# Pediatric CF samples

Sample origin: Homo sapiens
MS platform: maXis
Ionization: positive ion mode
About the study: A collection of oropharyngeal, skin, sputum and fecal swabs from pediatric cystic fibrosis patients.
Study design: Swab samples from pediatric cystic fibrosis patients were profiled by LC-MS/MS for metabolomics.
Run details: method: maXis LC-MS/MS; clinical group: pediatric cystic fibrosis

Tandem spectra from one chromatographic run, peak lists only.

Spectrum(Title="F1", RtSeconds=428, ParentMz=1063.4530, peakList=[(365.1322, 7), (721.3062, 100), (722.3096, 47), (723.3113, 13), (725.3137, 2), (725.3850, 2), (727.3070, 2), (739.3173, 51), (740.3191, 21), (741.3260, 7), (742.3218, 3), (1059.7042, 6), (1060.7067, 9), (1061.6997, 4)])

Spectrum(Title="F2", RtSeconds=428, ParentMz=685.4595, peakList=[(89.0569, 20), (133.0819, 43), (163.0722, 51), (177.1098, 51), (261.2177, 28), (305.2431, 46), (341.2612, 39), (349.2722, 21), (362.1254, 26), (365.1320, 26), (671.4938, 33), (683.4332, 100), (683.9057, 27), (685.4562, 34)])

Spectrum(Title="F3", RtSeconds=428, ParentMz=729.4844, peakList=[(131.0660, 15), (133.0824, 37), (163.0747, 11), (165.0848, 10), (177.1094, 29), (191.1024, 12), (221.1337, 19), (309.1982, 11), (365.1359, 21), (382.1098, 13), (383.1059, 27), (384.1070, 34), (388.3103, 11), (727.4581, 100)])

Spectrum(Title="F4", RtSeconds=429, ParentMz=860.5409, peakList=[(89.0542, 2), (133.0831, 3), (163.0773, 2), (177.1058, 2), (362.1210, 2), (515.1599, 3), (517.2444, 2), (517.3143, 2), (517.3857, 2), (629.4312, 2), (857.5418, 2), (857.5806, 2), (858.5410, 3), (860.5397, 100)])

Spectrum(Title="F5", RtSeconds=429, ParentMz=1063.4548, peakList=[(365.1353, 8), (721.3065, 100), (721.4323, 3), (722.3090, 39), (723.3043, 10), (724.3074, 3), (739.3184, 60), (740.3230, 21), (741.3108, 8), (742.3178, 3), (1059.7010, 10), (1060.7012, 5), (1061.7051, 4), (1063.4636, 3)])

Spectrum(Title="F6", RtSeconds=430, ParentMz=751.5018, peakList=[(131.0659, 19), (133.0823, 54), (163.0727, 11), (177.1113, 35), (221.1352, 17), (265.1593, 11), (291.2279, 13), (305.2468, 14), (349.2696, 11), (365.1382, 12), (411.1264, 100), (412.1286, 35), (413.1262, 10), (749.4988, 33)])

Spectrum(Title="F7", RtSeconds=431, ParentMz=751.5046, peakList=[(133.0827, 26), (163.0724, 8), (177.1091, 32), (221.1402, 10), (261.2231, 8), (291.2299, 8), (365.1342, 15), (409.1591, 21), (410.1682, 6), (411.1270, 30), (747.5649, 8), (748.5688, 8), (749.5067, 22), (751.5134, 100)])

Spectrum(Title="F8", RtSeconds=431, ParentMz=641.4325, peakList=[(133.0817, 100), (163.0715, 50), (165.0837, 20), (177.1062, 67), (219.1208, 22), (221.1380, 33), (261.2204, 36), (303.2255, 17), (305.2438, 74), (365.1329, 54), (627.4575, 19), (639.2949, 19), (639.4075, 99), (641.4277, 25)])

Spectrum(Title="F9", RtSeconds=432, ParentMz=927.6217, peakList=[(133.0828, 7), (153.0854, 3), (177.1108, 9), (437.2379, 4), (456.2461, 4), (468.7369, 3), (587.2684, 4), (631.4251, 4), (633.4258, 3), (907.6670, 3), (923.0177, 7), (923.6713, 11), (924.6679, 13), (927.6227, 100)])

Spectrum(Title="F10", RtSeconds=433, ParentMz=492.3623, peakList=[(89.0539, 17), (131.0664, 27), (133.0811, 100), (134.0846, 13), (177.1071, 40), (178.1090, 12), (195.1198, 11), (221.1316, 34), (234.0826, 11), (239.1456, 17), (265.1646, 12), (283.1808, 12), (309.1835, 13), (353.2196, 19)])

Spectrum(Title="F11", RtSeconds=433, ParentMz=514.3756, peakList=[(89.0553, 40), (105.0307, 23), (133.0825, 100), (163.0712, 24), (177.1087, 81), (178.1087, 15), (221.1349, 34), (239.1404, 17), (283.1740, 22), (301.1026, 18), (327.2003, 25), (362.1226, 34), (503.1361, 37), (504.1349, 16)])

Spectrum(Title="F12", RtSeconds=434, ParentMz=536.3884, peakList=[(89.0540, 33), (105.0324, 15), (133.0822, 100), (163.0731, 31), (177.1081, 93), (221.1378, 36), (239.1453, 12), (241.2153, 17), (283.1765, 18), (315.2869, 17), (362.1224, 82), (375.1978, 14), (399.1161, 12), (504.1416, 19)])

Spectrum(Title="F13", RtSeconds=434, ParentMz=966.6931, peakList=[(117.0866, 12), (133.0823, 45), (161.1153, 8), (163.0705, 9), (176.1332, 8), (177.1080, 40), (183.2084, 8), (227.2365, 8), (239.1396, 8), (309.1871, 9), (949.6602, 21), (950.6652, 11), (951.6677, 9), (966.6960, 100)])

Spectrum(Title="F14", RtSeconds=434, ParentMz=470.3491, peakList=[(89.0552, 26), (133.0817, 100), (149.0552, 12), (175.0918, 10), (177.1100, 43), (221.1412, 9), (239.1477, 20), (261.1141, 8), (266.1665, 11), (283.1754, 11), (284.1028, 9), (289.1566, 12), (377.2105, 12), (411.1297, 17)])

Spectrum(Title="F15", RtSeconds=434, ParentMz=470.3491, peakList=[(89.0544, 43), (105.0289, 9), (127.1451, 8), (133.0827, 100), (134.0840, 11), (163.0736, 14), (177.1091, 40), (221.1360, 16), (239.1502, 12), (283.1677, 16), (309.1876, 8), (411.1312, 8), (450.7857, 8), (451.3571, 16)])

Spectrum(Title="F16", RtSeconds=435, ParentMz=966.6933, peakList=[(89.0529, 8), (117.0887, 11), (133.0814, 28), (163.0693, 11), (175.1342, 9), (177.1078, 35), (183.2063, 13), (221.1340, 16), (271.2621, 15), (309.1915, 14), (353.2144, 8), (949.6648, 15), (950.6818, 10), (966.6942, 100)])

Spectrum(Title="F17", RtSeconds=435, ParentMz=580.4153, peakList=[(89.0553, 37), (133.0833, 100), (175.0940, 32), (177.1081, 87), (199.1201, 34), (221.1353, 48), (227.2345, 22), (241.2109, 22), (283.1705, 30), (315.2871, 34), (365.1372, 19), (377.2111, 19), (571.9070, 23), (577.3608, 24)])

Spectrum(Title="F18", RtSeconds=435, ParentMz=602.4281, peakList=[(117.0867, 3), (133.0809, 9), (177.1102, 10), (221.1353, 8), (254.1403, 3), (261.1060, 15), (265.1608, 3), (305.2403, 3), (365.1340, 100), (366.1367, 22), (367.1467, 3), (367.3328, 3), (385.3457, 5), (583.4435, 3)])

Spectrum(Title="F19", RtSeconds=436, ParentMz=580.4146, peakList=[(89.0536, 19), (117.0886, 13), (133.0812, 100), (177.1084, 59), (178.1127, 9), (199.1199, 12), (221.1363, 21), (232.1287, 9), (265.1582, 17), (271.2632, 9), (283.1751, 13), (301.1385, 10), (577.3452, 13), (577.4157, 9)])

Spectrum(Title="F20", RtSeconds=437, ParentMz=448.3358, peakList=[(89.0538, 62), (102.0635, 10), (117.0854, 10), (124.0774, 30), (133.0817, 74), (175.0917, 11), (177.1088, 100), (195.0760, 13), (239.1592, 9), (283.0958, 32), (333.1869, 11), (375.1974, 14), (433.1866, 25), (437.2325, 9)])

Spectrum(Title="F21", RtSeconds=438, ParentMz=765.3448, peakList=[(133.0805, 2), (187.0199, 1), (291.2283, 1), (365.1334, 100), (366.1374, 21), (367.1400, 4), (423.1968, 37), (424.2002, 9), (425.2028, 2)])

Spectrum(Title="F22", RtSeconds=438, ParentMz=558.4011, peakList=[(89.0551, 17), (105.0303, 18), (133.0817, 91), (149.0563, 100), (161.1193, 9), (163.0717, 97), (177.1095, 62), (183.2056, 11), (193.0827, 26), (221.1357, 16), (283.1725, 13), (307.1156, 10), (365.1584, 51), (371.2352, 16)])

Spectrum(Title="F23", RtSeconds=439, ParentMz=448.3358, peakList=[(89.0564, 7), (105.0289, 17), (133.0807, 25), (134.0866, 4), (149.0562, 100), (150.0612, 8), (163.0735, 7), (177.1067, 14), (193.0821, 8), (221.0544, 8), (221.1355, 4), (283.0922, 6), (327.1983, 5), (333.1909, 5)])

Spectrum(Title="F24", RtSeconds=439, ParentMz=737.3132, peakList=[(179.0650, 2), (261.1088, 15), (337.1021, 98), (338.1054, 17), (339.1093, 3), (365.1263, 2), (367.1322, 2), (379.1494, 3), (381.1285, 25), (382.1299, 4), (393.1671, 2), (423.1965, 100), (424.2006, 19), (425.2017, 5)])

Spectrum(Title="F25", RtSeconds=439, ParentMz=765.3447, peakList=[(87.0387, 2), (133.0813, 5), (221.1334, 2), (247.2014, 2), (291.2337, 2), (337.1037, 2), (365.1334, 100), (366.1374, 15), (367.1372, 3), (423.1963, 33), (424.2027, 8), (425.1982, 2), (471.1382, 3), (763.4160, 2)])

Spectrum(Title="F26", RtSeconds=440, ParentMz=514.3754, peakList=[(89.0540, 17), (133.0816, 100), (134.0919, 6), (144.0734, 6), (155.0945, 8), (177.1093, 79), (178.1106, 9), (221.1352, 21), (233.0793, 6), (265.1633, 7), (283.1749, 20), (315.2883, 8), (327.1967, 7), (333.1845, 7)])

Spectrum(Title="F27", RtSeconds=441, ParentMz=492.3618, peakList=[(89.0543, 40), (133.0814, 93), (134.0862, 13), (166.0836, 9), (175.0958, 14), (177.1089, 100), (183.2065, 10), (195.1202, 9), (199.1244, 12), (221.1353, 21), (239.1481, 11), (283.1727, 14), (333.1872, 19), (489.3709, 9)])

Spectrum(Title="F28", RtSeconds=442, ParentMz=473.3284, peakList=[(89.0539, 25), (133.0815, 100), (144.0756, 8), (177.1081, 58), (195.1199, 11), (221.1376, 27), (239.1418, 8), (283.1719, 19), (289.1656, 12), (309.1867, 8), (333.1835, 19), (377.2122, 11), (459.2820, 10), (471.1378, 60)])

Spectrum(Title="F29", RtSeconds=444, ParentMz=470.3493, peakList=[(89.0544, 32), (131.0651, 8), (133.0820, 100), (149.0564, 9), (177.1096, 54), (221.1349, 31), (239.1435, 10), (283.1722, 13), (315.2884, 8), (333.1905, 11), (361.3062, 8), (371.2993, 7), (377.2134, 14), (419.2225, 7)])

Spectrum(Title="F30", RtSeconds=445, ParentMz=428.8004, peakList=[(89.0555, 58), (133.0810, 100), (149.0587, 29), (177.1070, 72), (203.1082, 15), (249.1102, 24), (284.1766, 13), (289.1609, 31), (324.3282, 16), (333.1823, 17), (362.2379, 19), (375.2016, 17), (377.2137, 31), (427.2879, 25)])
